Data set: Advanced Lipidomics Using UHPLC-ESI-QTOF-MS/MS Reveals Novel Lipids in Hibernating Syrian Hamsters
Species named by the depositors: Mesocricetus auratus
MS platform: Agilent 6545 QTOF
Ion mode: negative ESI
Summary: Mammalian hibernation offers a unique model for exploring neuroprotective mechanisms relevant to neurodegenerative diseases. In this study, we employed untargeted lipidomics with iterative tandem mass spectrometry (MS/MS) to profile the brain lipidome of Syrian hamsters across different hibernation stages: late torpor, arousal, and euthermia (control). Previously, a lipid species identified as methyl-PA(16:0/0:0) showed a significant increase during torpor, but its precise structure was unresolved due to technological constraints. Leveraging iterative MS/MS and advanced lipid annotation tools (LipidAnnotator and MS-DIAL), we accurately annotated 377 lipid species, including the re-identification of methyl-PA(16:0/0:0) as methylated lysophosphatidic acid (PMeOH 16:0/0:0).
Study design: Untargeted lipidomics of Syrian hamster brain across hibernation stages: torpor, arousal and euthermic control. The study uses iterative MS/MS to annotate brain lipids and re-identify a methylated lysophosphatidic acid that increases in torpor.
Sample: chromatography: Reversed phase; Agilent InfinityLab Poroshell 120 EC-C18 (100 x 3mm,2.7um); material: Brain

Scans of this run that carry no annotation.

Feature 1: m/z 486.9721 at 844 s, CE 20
<peaks>
> 116.9716 | 999
> 240.9630 | 799
> 198.9753 | 442
> 158.9611 | 432
> 118.9658 | 393
> 59.0131 | 261
> 442.3620 | 252
> 436.1866 | 251
> 113.0023 | 226
> 297.7433 | 209
</peaks>

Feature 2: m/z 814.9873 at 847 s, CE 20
<peaks>
> 471.0006 | 999
> 525.0078 | 909
> 635.0027 | 812
> 141.0173 | 778
> 61.9887 | 755
> 319.0143 | 685
> 116.9727 | 640
> 553.0014 | 549
> 486.9704 | 449
> 470.6523 | 431
</peaks>

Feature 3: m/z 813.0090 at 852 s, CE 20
<peaks>
> 567.0001 | 999
> 649.0457 | 990
> 563.5475 | 931
> 572.7619 | 912
> 141.0178 | 882
> 649.0085 | 862
> 454.2954 | 842
> 223.0178 | 834
> 789.0991 | 816
> 687.7903 | 797
</peaks>

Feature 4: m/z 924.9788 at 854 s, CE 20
<peaks>
> 760.9675 | 999
> 281.2434 | 433
> 842.9764 | 411
> 837.0684 | 406
> 678.9757 | 400
> 520.9000 | 395
> 676.9886 | 359
> 220.0800 | 260
> 761.9714 | 251
> 61.9888 | 229
</peaks>

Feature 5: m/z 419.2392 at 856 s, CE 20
<peaks>
> 59.0137 | 999
> 255.2310 | 900
> 141.0154 | 737
> 337.2354 | 465
> 331.2021 | 281
> 78.9557 | 233
> 409.0726 | 176
> 387.2719 | 158
> 325.1871 | 148
> 118.9669 | 115
</peaks>

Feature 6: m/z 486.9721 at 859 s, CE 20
<peaks>
> 116.9707 | 999
> 158.9603 | 980
> 141.0156 | 902
> 240.9689 | 845
> 195.8992 | 393
> 322.9619 | 379
> 427.3894 | 346
> 84.0218 | 323
> 420.1325 | 320
> 283.2629 | 267
</peaks>

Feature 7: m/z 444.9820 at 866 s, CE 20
<peaks>
> 116.9723 | 999
> 141.0174 | 311
> 195.0588 | 240
> 158.9603 | 145
> 198.9797 | 137
> 96.9603 | 130
> 52.9065 | 122
> 120.9944 | 115
> 119.9474 | 107
> 76.9590 | 99
</peaks>

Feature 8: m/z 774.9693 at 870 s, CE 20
<peaks>
> 715.5903 | 999
> 59.0132 | 602
> 446.9568 | 543
> 528.9539 | 313
> 440.9806 | 212
> 693.2662 | 178
> 197.0923 | 172
> 510.4204 | 170
> 116.9717 | 167
> 201.8523 | 163
</peaks>

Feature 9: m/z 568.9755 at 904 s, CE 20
<peaks>
> 322.9651 | 999
> 59.0140 | 635
> 158.9608 | 583
> 240.9651 | 527
> 244.8024 | 378
> 512.6599 | 346
> 551.2623 | 314
> 500.0162 | 265
> 116.9726 | 261
> 166.1525 | 249
</peaks>

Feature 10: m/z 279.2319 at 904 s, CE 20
<peaks>
> 279.2315 | 999
> 81.9546 | 352
> 101.0000 | 179
> 237.1475 | 98
> 128.9452 | 75
> 149.0902 | 72
</peaks>

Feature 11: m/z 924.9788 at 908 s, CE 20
<peaks>
> 842.9708 | 999
> 760.9716 | 724
> 678.9695 | 624
> 59.0129 | 429
> 844.9450 | 321
> 301.1346 | 299
> 761.9670 | 247
> 843.3698 | 242
> 596.9713 | 232
> 472.9702 | 222
</peaks>

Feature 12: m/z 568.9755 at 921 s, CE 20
<peaks>
> 322.9648 | 999
> 240.9630 | 987
> 116.9720 | 586
> 61.9887 | 271
> 237.0191 | 270
> 142.0181 | 249
> 144.8146 | 241
> 343.0794 | 213
> 176.2021 | 206
> 311.3649 | 204
</peaks>

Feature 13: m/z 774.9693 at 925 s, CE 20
<peaks>
> 528.9647 | 999
> 59.0142 | 788
> 715.5875 | 712
> 446.9554 | 413
> 282.9493 | 378
> 323.0063 | 323
> 347.0098 | 290
> 295.0150 | 241
> 405.2824 | 231
> 349.0068 | 210
</peaks>

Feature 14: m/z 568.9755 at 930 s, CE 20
<peaks>
> 116.9730 | 999
> 322.9638 | 888
> 240.9641 | 772
> 277.0230 | 505
> 59.0134 | 449
> 141.0155 | 328
> 503.3791 | 325
> 158.9653 | 284
> 195.0256 | 279
> 283.2634 | 265
</peaks>

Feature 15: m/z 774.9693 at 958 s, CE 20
<peaks>
> 715.5895 | 999
> 322.9669 | 612
> 610.9603 | 501
> 528.9575 | 476
> 116.9735 | 376
> 405.2879 | 320
> 611.2775 | 304
> 124.8508 | 286
> 90.9732 | 252
> 692.9583 | 251
</peaks>

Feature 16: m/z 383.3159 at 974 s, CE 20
<peaks>
> 59.0132 | 999
> 325.1807 | 740
> 207.0203 | 625
> 97.0644 | 511
> 368.2137 | 486
> 83.0486 | 459
> 383.3152 | 384
> 309.2690 | 335
> 252.9479 | 291
> 177.9803 | 282
</peaks>

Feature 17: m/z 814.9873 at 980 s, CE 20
<peaks>
> 470.9998 | 999
> 429.0081 | 546
> 554.0068 | 486
> 649.0008 | 468
> 670.5112 | 450
> 650.9498 | 449
> 443.3548 | 413
> 265.0098 | 391
> 732.9632 | 389
> 141.0176 | 385
</peaks>

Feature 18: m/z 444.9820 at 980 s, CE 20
<peaks>
> 116.9729 | 999
> 59.0120 | 286
> 141.0159 | 220
> 183.0033 | 191
> 61.9887 | 180
> 340.3233 | 127
> 198.9752 | 112
> 202.1549 | 94
> 117.9783 | 86
> 409.0210 | 84
</peaks>

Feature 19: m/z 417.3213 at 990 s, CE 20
<peaks>
> 59.0137 | 999
> 116.9715 | 417
> 329.0906 | 332
> 88.9757 | 277
> 113.0227 | 267
> 158.9607 | 252
> 376.3869 | 218
> 367.2740 | 217
> 171.9430 | 215
> 357.7007 | 190
</peaks>

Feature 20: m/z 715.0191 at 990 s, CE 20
<peaks>
> 141.0146 | 999
> 347.0099 | 875
> 469.0035 | 623
> 305.0245 | 586
> 387.0221 | 547
> 357.9307 | 536
> 607.0148 | 446
> 61.9887 | 438
> 387.2130 | 433
> 89.0236 | 361
</peaks>

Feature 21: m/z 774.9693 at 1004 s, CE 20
<peaks>
> 715.5917 | 999
> 59.0131 | 531
> 528.9539 | 189
> 364.9537 | 169
> 610.9605 | 165
> 116.9695 | 154
> 570.9496 | 153
> 446.9607 | 152
> 466.7991 | 149
> 158.9601 | 148
</peaks>

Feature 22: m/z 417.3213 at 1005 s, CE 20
<peaks>
> 59.0141 | 999
> 116.9717 | 559
> 141.0142 | 366
> 285.0380 | 163
> 348.4165 | 125
> 158.1993 | 107
> 335.1377 | 97
> 261.9073 | 95
> 363.2759 | 95
> 399.2674 | 81
</peaks>

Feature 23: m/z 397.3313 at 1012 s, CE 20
<peaks>
> 83.0505 | 999
> 81.0338 | 362
> 315.1884 | 341
> 221.0085 | 261
> 397.3339 | 259
> 321.1337 | 251
> 59.0130 | 222
> 175.0599 | 208
> 336.3347 | 182
> 209.1204 | 168
</peaks>

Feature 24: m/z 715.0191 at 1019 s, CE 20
<peaks>
> 347.0096 | 999
> 387.0173 | 741
> 469.0069 | 723
> 357.9311 | 614
> 223.0178 | 515
> 59.0157 | 458
> 141.0177 | 458
> 429.0447 | 436
> 634.6865 | 336
> 143.9796 | 311
</peaks>

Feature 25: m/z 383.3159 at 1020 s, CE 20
<peaks>
> 383.3158 | 999
> 83.0508 | 926
> 100.9337 | 890
> 99.0059 | 651
> 191.0585 | 500
> 324.1535 | 440
> 263.1290 | 439
> 43.9607 | 418
> 125.0604 | 417
> 198.9700 | 364
</peaks>

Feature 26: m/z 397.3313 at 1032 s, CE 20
<peaks>
> 83.0502 | 999
> 139.0645 | 387
> 206.0664 | 346
> 268.0788 | 225
> 216.0259 | 211
> 190.0054 | 188
> 81.0323 | 184
> 143.8378 | 148
> 216.2253 | 140
> 239.1691 | 128
</peaks>

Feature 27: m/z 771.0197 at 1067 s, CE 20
<peaks>
> 59.0152 | 999
> 118.9694 | 781
> 607.0120 | 763
> 525.0109 | 703
> 191.8957 | 504
> 198.1773 | 419
> 574.9921 | 416
> 165.8824 | 383
> 266.8802 | 375
> 483.3727 | 358
</peaks>

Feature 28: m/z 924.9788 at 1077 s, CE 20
<peaks>
> 760.9702 | 999
> 842.9766 | 823
> 924.9860 | 475
> 678.9727 | 452
> 141.0173 | 429
> 678.9969 | 429
> 890.4620 | 339
> 843.9675 | 324
> 183.0058 | 239
> 663.8510 | 193
</peaks>

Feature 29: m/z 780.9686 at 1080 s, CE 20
<peaks>
> 594.9882 | 999
> 512.9920 | 950
> 430.9879 | 515
> 141.0137 | 450
> 676.9971 | 442
> 616.8586 | 403
> 578.8220 | 370
> 678.8971 | 356
> 542.0479 | 338
> 554.0068 | 335
</peaks>
